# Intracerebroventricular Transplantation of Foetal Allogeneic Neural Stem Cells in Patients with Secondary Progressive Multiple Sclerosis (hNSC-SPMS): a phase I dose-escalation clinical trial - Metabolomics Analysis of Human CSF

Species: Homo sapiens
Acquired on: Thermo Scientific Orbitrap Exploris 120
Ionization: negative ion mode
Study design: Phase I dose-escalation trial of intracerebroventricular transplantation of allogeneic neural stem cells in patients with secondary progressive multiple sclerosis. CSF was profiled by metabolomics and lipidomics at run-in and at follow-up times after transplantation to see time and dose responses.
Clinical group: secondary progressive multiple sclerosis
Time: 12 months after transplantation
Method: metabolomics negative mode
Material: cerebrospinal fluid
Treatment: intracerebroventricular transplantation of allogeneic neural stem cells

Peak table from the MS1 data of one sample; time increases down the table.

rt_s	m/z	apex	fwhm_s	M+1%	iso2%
200	617.138	1.1e5	1	-	-
200	421.148	1.1e5	2	-	-
200	160.038	1.6e5	4	-	-
200	631.078	1.4e6	4	46	58
200	595.102	8.3e5	2	42	41
200	136.892	6.3e5	4	-	-
200	216.854	4.0e5	7	-	-
200	659.098	1.4e5	3	-	-
200	879.085	1.3e5	1	-	-
200	217.854	7.7e4	1	-	-
200	159.942	7.0e4	2	-	-
201	132.868	1.1e6	5	-	-
201	824.145	5.8e5	2	66	51
201	135.895	2.4e5	1	-	-
201	391.315	1.8e5	2	-	-
201	94.925	1.7e5	4	-	-
201	174.887	1.7e5	2	-	-
201	169.834	1.6e5	2	-	-
201	326.188	1.6e5	2	-	-
201	132.900	1.5e5	1	-	-
201	376.297	1.2e5	2	-	-
201	368.265	1.0e5	2	-	-
201	279.164	6.7e4	15	-	-
201	677.550	5.5e5	4	40	29
201	587.339	5.3e5	4	33	37
201	269.249	4.2e5	4	24	-
201	443.242	3.4e5	5	-	-
201	221.121	3.2e5	2	-	-
201	136.863	3.0e5	2	-	-
201	512.362	2.4e5	2	-	-
201	569.329	1.5e5	2	-	-
201	281.249	1.4e5	4	-	-
201	653.459	1.3e5	5	-	-
201	172.958	1.3e5	2	-	-
201	702.597	1.3e5	3	-	-
201	118.016	1.2e5	16	-	-
201	163.040	1.1e5	2	-	-
201	441.263	1.0e5	5	-	-
201	594.376	9.2e4	3	-	-
201	477.289	2.5e5	3	-	-
201	627.557	2.0e5	2	61	-
201	474.388	7.0e4	3	-	-
201	465.307	1.3e5	1	-	-
201	149.061	9.2e4	4	-	-
201	398.283	7.4e4	2	-	-
202	731.066	1.2e5	4	68	-
202	337.311	9.6e4	3	-	-
202	507.369	7.4e4	2	-	-
202	473.385	4.2e5	2	-	-
202	533.352	3.5e5	2	30	-
202	683.583	2.7e5	2	45	-
202	582.104	2.2e5	5	53	-
202	617.482	2.0e5	3	61	-
202	420.296	9.2e4	2	-	-
202	611.383	9.1e4	3	-	-
202	785.670	7.2e4	2	-	-
202	283.264	1.1e6	2	22	-
202	613.541	4.0e5	2	57	-
202	641.573	2.1e5	3	59	-
202	455.231	1.8e5	2	-	-
202	831.694	1.3e5	1	-	-
202	677.449	1.2e5	2	-	-
202	873.649	1.2e5	2	37	-
202	729.553	9.3e4	2	-	-
202	115.040	8.7e4	4	-	-
202	444.245	8.6e4	4	-	-
202	227.202	7.7e4	4	-	-
202	256.236	1.2e5	2	-	-
202	163.040	7.9e4	1	-	-
202	241.217	7.1e4	5	-	-
203	817.178	2.0e5	6	-	-
203	821.117	6.3e5	2	59	46
203	655.421	1.1e5	1	-	-
203	241.039	8.5e4	2	-	-
203	198.932	8.5e4	4	-	-
203	654.462	7.8e4	1	-	-
203	795.147	9.3e5	2	65	86
203	822.167	3.0e5	2	63	44
203	884.112	1.4e5	2	59	49
203	128.960	6.7e4	2	-	-
204	857.093	4.0e5	2	72	81
204	371.066	2.5e5	2	-	-
204	631.079	1.0e5	2	-	-
204	172.958	7.5e4	2	-	-
204	375.275	7.4e4	5	-	-
204	134.895	1.4e6	4	-	-
204	896.185	1.3e6	5	76	56
204	365.246	2.9e5	18	-	-
204	649.125	2.3e5	4	-	-
204	737.142	8.2e4	2	-	-
204	309.174	8.1e4	4	-	-
204	669.299	7.6e4	4	55	-
204	735.144	7.3e4	2	-	-
204	298.156	6.9e4	15	-	-
204	875.160	4.4e5	4	-	-
204	953.124	2.2e5	5	-	-
204	725.142	7.6e4	3	-	-
204	723.144	4.4e5	4	-	-
204	815.179	2.9e5	6	80	-
204	951.125	2.8e5	5	-	-
